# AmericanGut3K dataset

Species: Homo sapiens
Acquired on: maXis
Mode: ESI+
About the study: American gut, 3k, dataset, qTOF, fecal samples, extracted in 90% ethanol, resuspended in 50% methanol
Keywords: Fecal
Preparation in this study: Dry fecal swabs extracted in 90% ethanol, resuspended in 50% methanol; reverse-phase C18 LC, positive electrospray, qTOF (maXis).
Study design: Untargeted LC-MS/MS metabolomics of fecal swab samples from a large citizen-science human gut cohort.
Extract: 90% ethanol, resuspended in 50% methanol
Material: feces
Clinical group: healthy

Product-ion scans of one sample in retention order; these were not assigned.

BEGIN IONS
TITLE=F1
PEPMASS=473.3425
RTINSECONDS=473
87.044 4
89.058 25
90.065 2
95.085 5
97.100 3
102.069 2
115.111 2
117.090 3
133.085 29
134.087 2
147.121 2
175.099 2
177.090 2
177.113 14
179.133 2
221.094 2
221.138 3
227.199 6
283.261 3
311.294 100
312.294 16
471.353 4
END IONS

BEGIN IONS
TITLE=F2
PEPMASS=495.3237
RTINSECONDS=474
83.091 2
89.058 6
100.122 1
117.093 1
123.118 2
131.073 1
133.085 7
144.072 2
155.097 1
167.081 1
168.109 1
173.155 1
177.111 7
197.084 1
197.188 1
199.131 1
221.137 2
256.300 1
309.190 1
311.250 1
311.293 40
312.297 6
331.171 2
335.271 1
344.259 2
352.205 2
441.856 2
465.186 1
477.395 2
492.387 2
492.542 1
492.843 1
493.196 2
493.358 1
495.321 100
END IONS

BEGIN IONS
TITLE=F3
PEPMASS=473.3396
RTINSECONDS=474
81.072 4
83.081 2
85.101 3
87.044 4
89.060 26
95.086 4
107.070 3
117.090 4
124.081 2
133.087 35
155.096 3
177.112 13
221.136 5
283.261 3
311.249 3
311.293 100
312.296 20
313.304 5
459.280 2
471.328 4
END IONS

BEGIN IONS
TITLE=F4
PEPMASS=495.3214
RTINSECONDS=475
87.040 4
89.061 4
99.119 3
117.089 4
133.083 3
134.086 5
135.111 5
144.071 2
149.134 2
177.109 4
183.206 4
219.211 5
233.229 4
242.292 4
245.229 3
309.188 2
311.233 5
311.294 24
312.293 11
317.320 6
321.231 3
365.216 3
373.354 5
420.205 3
433.340 3
434.332 3
437.362 3
465.377 3
492.503 2
492.541 3
493.355 3
495.325 100
END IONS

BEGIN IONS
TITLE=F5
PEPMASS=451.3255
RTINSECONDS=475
81.069 3
87.045 7
89.059 29
95.086 11
97.101 4
98.986 8
107.072 5
109.089 3
131.067 4
133.086 20
135.104 3
137.060 10
141.129 3
155.096 5
165.162 5
171.135 3
176.108 5
177.111 20
183.173 11
221.144 4
267.260 7
281.149 4
283.174 4
289.209 5
308.840 5
309.190 3
311.253 3
311.293 100
312.297 24
315.305 3
318.190 6
367.256 2
371.227 3
407.294 3
434.335 3
END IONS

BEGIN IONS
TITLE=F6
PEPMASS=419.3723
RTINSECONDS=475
85.102 20
89.061 42
91.068 6
99.113 7
107.069 5
107.082 8
127.151 7
133.084 30
137.137 6
141.162 9
142.168 6
177.115 7
195.123 100
196.124 20
221.096 5
227.204 5
296.259 5
313.300 4
354.237 7
417.332 6
419.377 97
END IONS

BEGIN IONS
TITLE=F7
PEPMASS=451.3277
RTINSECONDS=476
81.068 5
85.100 4
89.060 14
98.982 7
111.116 4
123.119 5
133.084 37
134.095 7
177.110 20
178.112 5
183.173 10
211.146 6
221.133 9
223.149 7
249.251 4
265.167 4
266.165 4
267.258 4
282.070 4
282.153 5
285.810 6
298.237 6
309.179 4
311.199 6
311.291 100
312.292 5
313.297 6
314.861 4
353.215 5
356.165 3
373.353 6
415.248 3
449.213 6
449.292 5
449.319 4
END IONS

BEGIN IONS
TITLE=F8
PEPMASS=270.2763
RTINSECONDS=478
99.118 4
121.063 2
222.945 3
226.238 3
252.264 3
268.307 4
270.280 100
END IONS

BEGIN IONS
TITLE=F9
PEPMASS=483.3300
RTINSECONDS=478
87.044 16
117.090 12
160.986 4
197.152 6
283.256 4
309.207 4
311.180 5
343.665 8
361.350 8
362.292 4
431.781 7
445.296 6
449.095 5
480.389 4
480.547 17
481.258 4
481.338 4
483.328 100
END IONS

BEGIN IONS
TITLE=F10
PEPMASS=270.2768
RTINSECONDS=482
85.109 8
97.099 8
160.088 6
173.174 5
196.208 5
252.263 12
270.278 100
END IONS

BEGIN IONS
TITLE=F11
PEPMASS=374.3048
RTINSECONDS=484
83.083 2
85.103 5
92.044 5
95.081 5
97.100 5
110.058 29
111.118 4
112.121 7
136.035 4
149.137 4
163.144 4
165.164 4
166.169 5
192.098 4
193.103 3
220.135 4
223.144 4
245.226 4
247.244 3
265.257 4
268.997 3
286.004 4
286.980 4
304.229 3
333.038 4
356.305 3
363.341 10
374.306 100
END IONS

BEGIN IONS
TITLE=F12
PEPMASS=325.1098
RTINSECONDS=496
85.026 56
95.083 32
127.039 28
145.053 32
146.051 27
265.143 24
265.163 30
279.220 37
284.295 100
286.306 22
END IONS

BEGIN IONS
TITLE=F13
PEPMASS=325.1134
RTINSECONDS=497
81.071 55
85.027 41
127.041 54
129.113 30
133.085 51
145.049 100
164.059 29
219.176 55
284.286 61
286.283 30
287.270 35
321.100 41
323.329 35
END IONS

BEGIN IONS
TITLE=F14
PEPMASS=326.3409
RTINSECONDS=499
76.041 7
85.102 6
129.069 5
137.128 9
153.164 8
198.101 8
239.064 5
283.246 8
284.269 6
324.284 16
326.344 100
END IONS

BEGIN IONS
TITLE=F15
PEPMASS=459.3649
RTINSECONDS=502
135.123 12
137.130 5
143.072 8
144.100 10
171.138 100
197.133 8
199.131 7
199.172 13
227.200 55
239.150 7
282.270 8
284.284 11
315.167 8
342.317 12
361.028 6
399.157 5
440.367 8
441.031 8
457.280 7
457.403 7
END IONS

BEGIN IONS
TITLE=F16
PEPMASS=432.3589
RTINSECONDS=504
81.067 3
83.043 3
83.084 3
98.984 5
131.086 3
149.100 4
151.076 16
152.080 15
153.053 4
155.086 3
158.070 3
163.073 3
164.084 16
165.085 10
173.099 4
176.083 4
177.088 3
177.127 4
182.984 3
189.084 3
191.106 100
192.111 11
201.092 3
203.106 6
204.107 4
205.118 3
213.003 3
214.990 4
218.129 3
278.877 4
284.259 3
291.199 2
333.777 3
414.353 7
415.354 7
432.360 64
END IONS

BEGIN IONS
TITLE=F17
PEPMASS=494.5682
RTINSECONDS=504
79.102 2
89.059 2
98.982 8
99.046 3
99.083 4
121.102 4
133.086 3
151.095 2
155.009 3
175.143 3
217.165 2
227.198 3
242.285 3
249.258 2
267.166 6
279.231 2
280.230 2
292.274 3
315.299 3
325.305 5
339.330 2
362.279 2
371.328 2
373.261 3
433.331 4
437.379 3
447.344 2
453.348 3
463.355 2
479.087 2
485.134 2
492.479 2
494.566 100
END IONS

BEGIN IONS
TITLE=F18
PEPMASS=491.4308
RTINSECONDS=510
80.065 7
89.056 22
98.985 10
99.079 7
109.075 8
115.076 8
118.096 10
133.086 24
163.147 9
169.187 9
183.103 9
195.105 6
209.151 8
221.134 9
237.069 6
239.111 9
239.147 32
311.288 20
342.347 6
373.080 5
373.312 6
404.220 7
418.393 10
433.332 7
447.074 15
447.400 22
448.392 6
473.374 10
477.361 7
491.432 100
END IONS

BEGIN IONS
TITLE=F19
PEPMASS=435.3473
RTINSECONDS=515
83.089 11
95.052 13
97.101 7
98.984 100
100.986 9
121.062 6
136.073 11
147.120 9
170.045 6
179.101 8
197.000 5
198.987 6
206.166 5
207.131 9
212.111 8
212.999 6
213.986 5
214.986 6
221.121 7
221.145 5
227.179 15
231.012 14
251.179 8
267.086 7
273.206 8
309.201 13
310.262 6
323.197 7
361.274 5
374.359 6
418.336 6
433.291 11
435.352 21
END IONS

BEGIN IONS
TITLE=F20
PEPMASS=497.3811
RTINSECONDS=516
83.084 1
88.046 1
95.083 2
97.099 3
98.988 2
100.996 1
111.116 2
112.117 2
119.081 2
125.130 1
189.167 1
242.277 2
252.870 1
255.175 1
255.226 1
270.310 1
297.199 2
302.081 2
309.141 1
311.296 1
316.253 2
317.306 1
319.336 1
321.316 1
349.761 1
408.262 2
422.181 1
425.378 2
479.367 1
493.874 1
494.567 45
494.685 2
495.297 2
495.385 2
495.566 29
497.382 100
END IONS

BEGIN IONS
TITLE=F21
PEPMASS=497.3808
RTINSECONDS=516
97.101 2
98.982 5
111.114 2
124.085 1
132.079 2
139.146 1
171.139 2
190.894 1
197.883 1
207.212 1
233.280 1
267.167 1
270.315 2
285.183 1
311.295 4
313.295 1
317.316 2
318.322 1
337.349 1
338.288 1
340.059 1
357.328 1
377.375 2
379.356 1
381.325 1
401.110 1
425.067 1
439.282 1
494.438 2
494.569 35
495.256 1
495.351 1
495.397 3
495.438 1
495.570 21
497.379 100
END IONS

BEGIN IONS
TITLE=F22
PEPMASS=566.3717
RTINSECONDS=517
93.072 4
101.059 4
108.086 5
111.081 4
157.124 4
175.128 4
175.154 6
192.080 4
200.134 5
200.171 5
210.121 4
227.199 20
228.204 5
237.229 5
253.240 4
257.248 4
258.147 4
265.248 4
266.283 4
281.294 4
282.279 16
283.279 6
285.235 4
289.158 4
309.328 4
310.309 19
341.190 4
345.228 5
391.206 4
447.259 4
452.417 4
501.406 5
538.317 5
563.895 6
564.345 6
566.374 100
END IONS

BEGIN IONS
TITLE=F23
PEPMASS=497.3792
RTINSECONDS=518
81.070 3
97.102 10
98.985 27
109.098 8
111.115 6
117.101 6
123.114 5
137.008 5
167.178 4
177.113 4
190.902 3
201.153 5
215.177 4
223.237 4
242.272 4
245.101 5
247.203 4
265.251 5
270.323 4
311.295 5
317.318 5
358.315 8
375.239 4
377.340 5
378.382 5
379.309 3
451.230 4
478.436 4
490.419 3
494.566 99
494.695 3
495.238 5
495.358 9
495.566 67
497.382 100
END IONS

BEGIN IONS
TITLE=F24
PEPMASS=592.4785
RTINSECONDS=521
115.112 4
117.092 2
171.139 22
172.141 2
173.151 3
175.129 5
199.169 100
200.171 11
227.201 85
228.204 10
229.207 3
233.174 2
255.233 19
256.233 3
310.311 4
311.291 5
327.342 3
575.455 4
592.479 59
END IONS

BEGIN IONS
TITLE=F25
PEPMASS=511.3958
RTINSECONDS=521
87.047 2
95.082 7
97.102 3
98.982 3
123.117 5
142.022 8
155.101 3
184.181 4
187.145 2
199.174 3
227.202 15
228.208 7
247.088 3
255.187 3
256.272 3
257.287 3
259.007 4
263.092 4
270.237 3
283.258 3
284.300 6
285.298 2
326.231 3
328.190 3
340.978 4
410.436 3
468.903 3
495.276 3
508.317 4
508.467 5
508.544 100
509.246 2
509.414 3
509.492 3
509.548 62
511.398 87
END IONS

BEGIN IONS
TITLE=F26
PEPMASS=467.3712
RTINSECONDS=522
81.072 9
98.986 11
109.101 15
126.024 13
167.118 11
177.107 11
181.130 20
182.157 9
205.163 8
215.257 10
225.039 10
227.193 21
242.280 11
276.118 14
301.053 11
342.334 18
348.341 11
418.323 9
447.292 18
463.882 8
464.363 10
464.515 9
465.511 12
467.366 100
END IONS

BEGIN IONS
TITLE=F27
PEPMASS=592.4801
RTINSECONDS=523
87.045 3
95.087 6
115.074 4
117.055 4
117.088 10
124.090 3
135.117 5
145.105 3
171.137 100
172.139 14
174.111 3
175.132 14
180.883 3
199.167 26
202.152 3
227.198 22
255.231 89
256.238 16
310.311 18
311.292 3
312.302 3
327.332 4
334.234 4
352.246 5
369.232 6
521.091 4
545.384 3
554.879 3
572.473 3
573.485 3
575.439 4
589.453 3
590.363 3
590.415 3
590.468 3
592.478 56
END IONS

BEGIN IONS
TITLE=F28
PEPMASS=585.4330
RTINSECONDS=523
81.028 2
87.049 3
95.050 2
97.100 2
115.110 2
117.055 2
117.089 8
155.097 3
173.152 4
175.135 4
209.153 2
214.128 3
227.227 2
233.173 4
234.022 4
243.215 2
281.253 2
284.274 2
306.274 7
323.254 3
371.699 3
386.386 3
403.390 3
405.378 4
407.297 4
433.224 2
525.408 2
525.477 3
540.378 2
558.015 5
565.442 2
582.227 2
582.454 3
582.551 4
583.419 13
585.432 100
END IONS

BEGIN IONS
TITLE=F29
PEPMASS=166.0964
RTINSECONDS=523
83.061 5
84.045 4
85.040 9
124.086 100
148.082 4
149.099 5
166.096 95
END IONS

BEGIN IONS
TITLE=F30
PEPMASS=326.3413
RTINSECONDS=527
87.043 5
123.113 5
131.051 5
173.081 4
286.314 4
310.314 5
324.317 13
326.344 100
END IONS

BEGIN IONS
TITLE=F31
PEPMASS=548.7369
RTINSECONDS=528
87.046 8
88.050 10
89.057 14
108.083 24
115.076 15
116.079 8
117.090 100
118.094 21
137.108 29
138.116 14
145.118 8
156.087 8
163.151 6
166.124 6
173.152 8
175.133 57
176.138 7
193.139 9
204.154 7
221.230 8
227.198 19
233.173 54
251.190 8
262.200 11
282.298 7
285.267 7
291.218 18
292.222 8
312.301 6
349.258 13
353.334 7
368.265 8
407.300 6
494.842 8
504.580 9
545.375 18
END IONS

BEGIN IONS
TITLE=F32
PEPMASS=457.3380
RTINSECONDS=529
117.089 72
166.123 74
270.243 72
302.218 46
383.308 51
412.010 41
423.169 41
436.405 59
438.393 100
449.724 44
454.363 59
454.392 49
455.325 87
END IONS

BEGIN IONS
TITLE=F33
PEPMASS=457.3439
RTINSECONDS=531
81.031 12
89.062 10
203.176 6
255.225 7
289.161 9
407.342 7
436.420 8
437.340 6
441.344 12
455.319 8
455.440 6
457.337 100
END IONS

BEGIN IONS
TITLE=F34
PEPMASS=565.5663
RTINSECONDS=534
85.064 10
91.038 4
99.078 4
117.091 12
119.087 6
132.103 3
133.069 3
141.092 4
146.112 5
164.152 3
177.114 8
227.201 3
233.174 7
267.262 5
270.885 3
281.295 5
282.278 100
283.277 12
299.306 25
301.274 3
310.311 44
311.168 3
311.253 4
311.313 19
312.310 4
326.173 5
327.339 10
349.267 4
367.372 4
389.255 3
516.266 4
545.444 4
549.529 5
562.319 6
563.438 4
565.571 67
END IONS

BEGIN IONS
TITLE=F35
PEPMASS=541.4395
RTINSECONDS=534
83.083 9
93.068 9
109.101 10
111.115 10
117.079 8
135.120 8
137.136 7
142.024 41
147.078 6
163.146 8
175.136 6
184.177 8
233.175 8
251.265 11
257.255 8
264.263 10
266.288 6
273.182 7
281.259 9
281.295 12
282.281 22
283.283 11
284.296 11
286.256 6
300.287 7
353.340 6
374.165 10
419.328 8
478.530 6
508.436 8
525.006 8
538.423 7
538.756 10
539.306 6
539.425 100
541.440 100
END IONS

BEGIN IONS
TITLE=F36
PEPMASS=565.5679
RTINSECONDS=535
81.070 4
115.075 3
117.088 10
119.082 4
130.082 3
146.109 3
159.104 3
160.112 3
164.937 3
174.125 6
175.137 17
177.108 4
204.143 6
221.179 4
230.983 5
233.178 3
255.143 4
276.183 4
281.294 10
282.278 67
282.329 5
283.279 8
299.303 15
309.331 11
310.230 3
310.312 90
311.313 6
312.311 7
327.340 12
386.393 4
435.351 4
516.322 3
531.509 4
562.330 9
563.374 9
565.567 100
END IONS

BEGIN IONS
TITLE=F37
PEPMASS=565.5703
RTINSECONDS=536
87.044 3
117.092 30
118.093 3
137.106 4
137.123 3
146.111 7
172.131 3
173.098 3
175.129 23
222.847 3
227.197 3
229.150 3
233.177 6
261.169 3
267.234 3
279.228 4
281.295 11
282.277 44
283.283 10
299.304 17
300.311 7
301.322 3
309.325 11
310.310 75
311.312 11
312.310 4
314.339 4
322.270 3
327.302 4
327.336 19
328.337 12
347.292 3
477.459 3
562.332 5
563.379 10
565.565 100
END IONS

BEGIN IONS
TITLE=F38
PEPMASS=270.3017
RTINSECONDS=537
83.086 24
85.103 100
185.131 16
226.120 34
END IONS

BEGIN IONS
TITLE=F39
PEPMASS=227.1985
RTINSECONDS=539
86.058 2
97.102 3
100.111 3
109.100 2
125.096 3
167.113 2
167.173 3
193.157 3
209.194 2
211.165 2
227.199 100
END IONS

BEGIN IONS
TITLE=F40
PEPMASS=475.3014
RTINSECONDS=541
83.118 3
85.101 2
98.984 100
116.996 16
251.046 4
267.169 20
285.163 2
307.110 10
349.257 2
363.178 3
435.359 17
436.358 7
458.131 2
472.363 3
473.270 2
473.319 3
END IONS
